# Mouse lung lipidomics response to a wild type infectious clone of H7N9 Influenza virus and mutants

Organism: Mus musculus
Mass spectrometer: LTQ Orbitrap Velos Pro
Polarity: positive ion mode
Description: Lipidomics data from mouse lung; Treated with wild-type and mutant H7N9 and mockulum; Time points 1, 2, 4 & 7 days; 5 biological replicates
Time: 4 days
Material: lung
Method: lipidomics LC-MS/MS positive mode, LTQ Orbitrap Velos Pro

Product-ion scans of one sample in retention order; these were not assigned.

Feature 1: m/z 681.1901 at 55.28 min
[149.045 112, 163.060 279, 181.071 75, 184.073 46, 221.084 68, 225.043 68, 237.079 1000, 281.051 95, 299.062 110, 311.098 46, 355.070 45]

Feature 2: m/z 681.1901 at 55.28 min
[163.029 118, 207.067 83, 237.050 1000, 311.087 135, 385.105 111, 459.171 120]

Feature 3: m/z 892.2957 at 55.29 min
[266.988 46, 281.006 173, 341.024 74, 355.029 1000, 371.155 212, 429.043 302, 445.156 234, 503.137 309, 519.164 105, 577.078 132, 814.323 79, 815.224 439, 829.162 211, 832.864 44]

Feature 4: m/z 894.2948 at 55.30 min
[266.981 104, 281.056 220, 341.065 124, 342.153 102, 355.059 1000, 356.039 595, 357.028 894, 371.159 182, 429.210 261, 430.144 149, 431.150 236, 445.113 268, 447.154 205, 503.238 168, 504.133 181, 505.149 290, 578.214 118, 579.176 209, 816.207 208, 817.174 997, 831.336 412, 876.096 104]

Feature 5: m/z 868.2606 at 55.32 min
[341.078 59, 355.052 199, 356.089 198, 357.052 430, 358.023 116, 359.079 94, 373.133 74, 430.325 59, 431.271 82, 432.029 56, 433.174 68, 446.357 57, 447.178 96, 448.129 64, 505.188 90, 506.132 72, 507.160 88, 579.075 83, 580.312 64, 581.275 78, 819.151 1000, 833.297 270]

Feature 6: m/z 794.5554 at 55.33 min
[184.026 174, 651.657 46, 652.652 185, 653.574 1000]

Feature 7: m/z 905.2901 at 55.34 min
[341.303 201, 353.023 688, 354.130 814, 355.080 257, 478.383 205, 479.433 254, 622.697 270, 635.604 329, 648.604 289, 698.756 207, 699.489 209, 722.490 225, 734.787 376, 747.497 219, 841.879 301, 844.904 594, 845.812 411, 846.703 592, 849.698 234, 860.561 878, 886.694 734, 887.675 1000]

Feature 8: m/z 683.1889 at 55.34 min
[149.045 241, 163.060 305, 165.056 65, 181.071 81, 184.073 42, 221.084 90, 223.066 65, 225.044 76, 237.079 1000, 238.080 309, 239.076 354, 266.284 52, 281.050 72, 283.048 54, 299.063 78, 301.058 51]

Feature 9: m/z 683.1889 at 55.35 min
[163.016 125, 207.016 63, 237.043 1000, 238.036 361, 239.028 356, 311.076 130, 312.105 59, 313.138 78, 385.109 62, 387.197 97, 459.192 68, 460.273 42, 461.173 99, 666.584 47]

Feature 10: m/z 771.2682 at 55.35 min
[184.011 1000, 185.016 144, 630.651 60, 631.619 104, 673.554 113, 674.649 60, 712.530 68, 713.595 541, 728.606 49, 729.567 386]

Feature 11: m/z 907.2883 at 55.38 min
[341.090 212, 342.011 156, 355.108 318, 429.167 928, 430.123 922, 504.374 185, 542.569 138, 636.588 164, 638.203 162, 651.452 135, 707.600 138, 742.227 223, 782.817 235, 788.629 197, 829.979 172, 834.564 264, 843.855 339, 847.610 1000, 848.885 203, 877.288 219, 888.792 487, 889.760 661]

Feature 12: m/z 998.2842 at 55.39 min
[267.023 92, 281.012 174, 282.097 51, 340.992 50, 355.106 267, 356.114 179, 371.186 106, 372.149 68, 429.073 277, 430.113 249, 445.195 70, 446.150 90, 503.205 227, 504.242 313, 726.317 57, 760.730 71, 948.249 53, 963.168 121, 964.290 1000, 981.229 43]

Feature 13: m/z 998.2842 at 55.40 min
[266.983 48, 281.090 139, 325.064 42, 341.078 138, 355.158 187, 371.086 129, 429.101 494, 445.124 158, 503.049 345, 519.204 46, 961.730 66, 963.180 1000, 980.133 42]

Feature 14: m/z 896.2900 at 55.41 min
[282.962 205, 355.097 501, 356.103 512, 357.099 667, 358.081 264, 359.124 274, 371.176 198, 372.088 108, 373.085 241, 374.166 118, 431.160 241, 432.192 123, 447.138 253, 448.272 130, 449.245 123, 505.180 243, 506.186 225, 507.156 225, 581.137 128, 818.441 298, 819.282 1000, 833.159 432]

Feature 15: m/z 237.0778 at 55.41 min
[116.968 236, 134.979 20, 195.036 142, 207.069 23, 223.064 113, 237.079 1000]

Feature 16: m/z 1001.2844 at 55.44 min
[281.155 224, 282.172 121, 355.147 245, 356.164 183, 371.095 91, 372.135 199, 373.175 198, 417.167 95, 429.116 250, 430.246 399, 431.191 448, 432.359 266, 445.357 197, 446.244 105, 447.296 141, 503.348 254, 504.160 223, 505.185 192, 506.130 115, 742.659 87, 965.843 1000, 966.452 970]

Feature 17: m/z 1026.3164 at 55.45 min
[264.980 60, 267.026 124, 281.115 414, 324.965 94, 326.991 47, 341.084 323, 355.031 706, 355.892 42, 371.168 339, 415.056 44, 429.121 728, 445.168 282, 503.132 1000, 519.274 49, 962.101 82, 963.301 469, 1008.529 57]

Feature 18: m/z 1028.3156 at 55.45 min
[250.923 255, 268.012 179, 281.015 551, 282.023 272, 283.085 225, 340.969 237, 355.110 597, 356.154 359, 357.083 253, 371.130 585, 372.208 203, 373.167 530, 429.055 1000, 430.095 237, 431.143 932, 445.158 337, 446.172 211, 503.150 466, 504.189 588, 505.192 617, 964.435 292, 965.260 883]

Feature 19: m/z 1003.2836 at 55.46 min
[281.069 76, 282.062 76, 342.077 110, 342.925 77, 356.080 122, 357.063 232, 358.143 106, 429.158 198, 430.183 104, 431.121 145, 432.248 144, 433.111 116, 434.134 86, 446.494 131, 447.181 128, 505.179 286, 506.224 216, 507.162 177, 730.199 104, 761.750 174, 967.649 537, 968.391 1000]

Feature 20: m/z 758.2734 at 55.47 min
[146.982 302, 184.073 1000, 552.507 97, 574.488 175, 575.489 45, 698.480 135]

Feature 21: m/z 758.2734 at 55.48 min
[184.034 719, 574.541 115, 697.568 104, 698.549 1000, 699.535 267]

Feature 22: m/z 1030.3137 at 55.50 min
[208.931 163, 281.153 187, 283.076 632, 341.281 216, 343.042 346, 371.235 646, 420.186 224, 429.237 193, 430.379 187, 431.261 469, 433.466 316, 446.364 306, 447.327 416, 498.336 188, 504.305 241, 505.291 1000, 507.212 192, 521.057 199, 771.587 161, 966.283 281, 967.174 822, 1012.741 379]

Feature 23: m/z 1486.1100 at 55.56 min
[718.795 836, 725.667 220, 730.960 173, 734.533 504, 735.702 467, 736.695 183, 744.552 192, 750.627 177, 751.661 1000, 756.593 305, 767.611 157, 768.624 99, 782.544 290, 783.799 195, 884.488 137, 909.865 430, 1314.450 189, 1345.249 148, 1430.091 467, 1440.188 127, 1443.086 538, 1454.264 300]

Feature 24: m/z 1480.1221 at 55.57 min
[718.635 91, 719.734 167, 720.723 645, 734.542 785, 735.648 200, 736.746 115, 744.675 203, 745.709 459, 746.695 1000, 747.538 71, 749.692 65, 750.701 85, 759.643 87, 760.630 989, 761.556 267, 774.719 306, 903.873 79, 917.798 183, 918.810 73, 929.827 88, 943.764 80, 1421.347 199]

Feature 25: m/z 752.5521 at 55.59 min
[364.292 129, 365.282 174, 366.271 91, 388.309 93, 389.307 56, 390.315 58, 391.322 80, 392.319 58, 611.619 1000, 734.576 111]

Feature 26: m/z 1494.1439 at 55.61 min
[734.673 887, 735.649 853, 748.659 112, 749.681 123, 760.689 1000, 761.657 943, 774.713 171, 775.764 139, 917.670 53, 918.784 64, 943.774 53, 944.739 59, 1436.243 106]

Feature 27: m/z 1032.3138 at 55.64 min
[281.080 435, 283.002 376, 285.033 303, 355.098 258, 357.106 445, 358.096 346, 359.048 334, 372.117 344, 373.197 466, 374.128 342, 431.096 473, 432.168 438, 433.155 582, 435.158 351, 448.325 250, 505.267 387, 506.228 511, 507.139 829, 953.416 248, 969.246 1000, 1014.012 435, 1014.900 401]

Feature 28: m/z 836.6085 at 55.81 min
[184.021 1000, 184.991 125, 651.565 234, 776.574 41]

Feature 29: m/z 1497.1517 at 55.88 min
[734.612 383, 735.647 947, 736.598 888, 737.579 380, 748.594 65, 749.682 165, 750.729 145, 751.686 76, 760.599 415, 761.620 1000, 762.633 980, 763.603 465, 774.595 55, 775.720 99, 776.634 136, 777.693 83, 918.759 52, 919.783 62, 920.759 54, 945.765 82, 946.750 52, 1438.307 135]

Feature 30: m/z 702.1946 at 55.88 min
[237.079 1000, 238.080 275, 239.076 368, 311.098 41]

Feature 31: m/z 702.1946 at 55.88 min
[207.034 77, 237.077 1000, 238.053 385, 239.065 507, 311.094 117, 312.101 58, 313.115 94, 357.083 52, 387.091 63, 431.115 41, 685.007 59]

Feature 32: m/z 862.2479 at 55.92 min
[183.932 1000, 250.924 51, 341.009 226, 355.014 205, 371.159 259, 429.094 156, 445.088 418, 519.222 63, 563.832 43, 586.274 45, 622.813 70, 655.564 57, 677.656 129, 760.670 50, 761.653 88, 775.552 68, 801.770 68, 843.659 86, 844.533 259]

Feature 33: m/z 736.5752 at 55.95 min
[184.073 1000, 185.077 250, 186.077 105]

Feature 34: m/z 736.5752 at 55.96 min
[184.003 1000, 184.974 285, 185.965 121]

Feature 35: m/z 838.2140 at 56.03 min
[184.044 1000, 185.033 193, 343.132 78, 355.099 82, 356.130 85, 357.082 132, 371.132 163, 372.134 126, 373.089 190, 374.097 78, 430.204 73, 431.121 170, 432.143 102, 433.155 85, 445.118 71, 446.150 115, 447.156 309, 448.175 142, 449.166 173, 652.698 261, 653.604 449, 756.673 75]

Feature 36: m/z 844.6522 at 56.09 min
[184.022 228, 659.772 446, 703.611 1000, 784.597 103, 785.590 163, 786.738 160, 826.716 389]

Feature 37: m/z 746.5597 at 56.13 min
[184.045 289, 577.590 69, 603.609 91, 604.651 146, 605.594 1000, 606.242 70, 703.519 77]

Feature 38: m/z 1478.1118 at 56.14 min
[717.710 40, 718.651 413, 732.539 77, 734.745 461, 744.745 1000, 748.600 68, 758.692 97, 760.690 331, 917.858 49, 927.840 90, 943.622 52]

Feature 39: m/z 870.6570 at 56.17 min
[184.065 567, 306.060 122, 504.444 111, 566.415 101, 586.306 147, 587.180 100, 614.460 145, 627.557 136, 633.606 91, 683.797 84, 685.801 1000, 687.564 209, 729.725 887, 772.590 133, 788.569 100, 807.763 90, 808.777 91, 810.678 299, 811.573 667, 812.751 826, 814.526 94, 852.779 947]

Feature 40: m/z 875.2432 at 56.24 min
[183.977 360, 292.138 281, 504.407 112, 505.353 184, 506.458 214, 507.498 118, 577.568 115, 618.353 207, 689.707 259, 690.741 154, 691.544 296, 692.440 142, 811.613 147, 813.753 124, 814.594 476, 815.561 1000, 816.664 824, 829.927 152, 839.609 125, 840.775 125, 856.676 974, 857.712 988]

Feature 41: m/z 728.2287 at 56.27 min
[363.295 86, 364.303 368, 365.302 396, 366.260 85, 391.373 44, 586.755 84, 587.627 1000, 668.588 52, 669.520 331, 709.686 143, 710.700 112]

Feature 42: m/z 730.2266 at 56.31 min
[184.056 404, 237.065 97, 255.169 49, 266.285 45, 311.038 42, 588.659 183, 589.608 241, 653.241 54, 670.537 169, 671.565 68, 681.184 1000, 711.731 56, 712.798 56]

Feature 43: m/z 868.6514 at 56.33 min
[683.659 206, 783.510 47, 809.100 61, 809.745 79, 810.656 1000, 850.677 102]

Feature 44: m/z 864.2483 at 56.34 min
[184.016 1000, 185.063 134, 283.225 121, 341.109 169, 355.112 607, 356.064 199, 371.075 161, 372.157 147, 373.132 176, 429.232 230, 431.217 156, 445.108 186, 447.140 143, 503.162 193, 577.289 103, 679.586 234, 782.700 944, 804.649 167, 805.740 219, 814.681 89, 815.306 274, 829.276 87]

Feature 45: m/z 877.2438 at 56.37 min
[299.980 1000, 476.430 264, 478.393 752, 479.351 567, 490.123 196, 504.429 852, 505.316 581, 506.435 235, 560.358 449, 561.313 201, 620.328 212, 638.217 324, 711.933 226, 760.637 166, 816.446 708, 817.657 889, 818.619 365, 832.655 288, 834.607 287, 845.551 220, 858.811 354, 859.748 585]

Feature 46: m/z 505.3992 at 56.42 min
[184.038 126, 281.079 153, 282.122 164, 282.997 176, 343.068 48, 364.292 111, 393.484 71, 401.053 51, 407.484 93, 416.892 279, 417.813 67, 429.367 65, 445.310 190, 446.327 123, 447.312 534, 450.479 47, 460.274 505, 462.366 52, 469.482 111, 487.429 1000, 488.506 248, 489.218 138]

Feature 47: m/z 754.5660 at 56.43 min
[146.982 931, 184.073 221, 266.284 53, 267.288 45, 364.262 72, 365.265 113, 366.268 51, 389.305 319, 390.309 600, 391.312 436, 549.485 391, 571.469 1000, 695.451 401, 695.553 83]

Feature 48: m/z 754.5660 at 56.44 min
[364.294 759, 365.288 1000, 366.265 477, 389.345 227, 390.332 463, 391.328 367, 571.518 40, 613.640 363, 695.529 317, 735.620 45, 736.616 351]

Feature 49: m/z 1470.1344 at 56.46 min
[734.616 563, 735.632 1000, 736.626 658, 748.636 94, 749.628 143, 750.683 80, 918.725 76, 1411.217 52]

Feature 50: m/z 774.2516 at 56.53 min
[184.041 95, 371.129 40, 386.293 94, 390.338 143, 445.161 44, 509.338 43, 633.684 129, 649.599 154, 650.613 92, 651.619 88, 714.499 43, 731.570 1000, 732.296 52]

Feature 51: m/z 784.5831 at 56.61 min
[184.015 568, 600.565 133, 601.592 72, 643.678 97, 723.583 85, 724.578 1000, 725.560 562]

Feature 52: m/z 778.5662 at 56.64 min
[385.268 174, 386.303 314, 387.274 239, 389.320 291, 390.275 780, 391.245 44, 392.298 669, 393.290 1000, 394.280 542, 637.568 152, 759.647 73, 760.635 467]

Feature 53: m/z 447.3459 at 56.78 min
[85.114 168, 99.097 152, 141.068 669, 289.096 1000, 307.189 290]

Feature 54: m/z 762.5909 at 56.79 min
[184.016 1000, 184.995 288, 186.009 101]

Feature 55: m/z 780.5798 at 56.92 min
[184.056 40, 389.362 167, 390.328 879, 391.304 1000, 392.280 445, 393.285 78, 394.308 70, 639.618 116, 721.592 182, 761.666 49, 762.635 292]

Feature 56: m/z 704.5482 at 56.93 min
[184.040 106, 339.334 163, 340.321 283, 341.330 201, 364.322 672, 365.294 1000, 366.273 623, 390.311 124, 391.305 219, 392.319 149, 686.641 438]

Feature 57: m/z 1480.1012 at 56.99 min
[706.660 145, 718.624 622, 719.723 1000, 720.610 552, 732.714 583, 734.488 534, 735.732 176, 746.660 532, 748.708 627, 749.458 133, 756.671 325, 760.585 729, 761.637 630, 762.707 675, 764.557 244, 845.838 139, 902.800 271, 917.743 708, 918.777 269, 931.741 155, 944.803 161, 1421.304 194]

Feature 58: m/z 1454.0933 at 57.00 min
[706.750 222, 718.671 542, 719.621 652, 720.604 599, 723.164 65, 732.739 62, 733.698 99, 734.635 1000, 735.735 804, 736.724 833, 748.781 329, 749.846 168, 750.691 66, 761.665 84, 762.921 101, 901.755 203, 902.818 102, 903.872 139, 918.769 102, 919.673 68, 932.163 82, 1395.425 177]

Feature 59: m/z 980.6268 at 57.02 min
[281.097 334, 330.194 193, 341.223 192, 353.177 268, 354.146 281, 358.290 316, 370.253 535, 429.186 258, 451.358 176, 503.291 217, 596.586 238, 756.724 174, 834.705 212, 839.800 167, 882.892 245, 884.739 222, 889.231 306, 907.022 238, 922.193 215, 922.795 177, 962.755 1000, 963.803 585]

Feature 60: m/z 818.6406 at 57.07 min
[183.994 1000, 550.378 121, 633.580 486, 656.717 79, 676.618 144, 677.637 506, 734.663 120, 758.621 292, 759.573 446, 760.645 469, 774.603 149, 775.565 235, 799.813 42, 800.689 244]
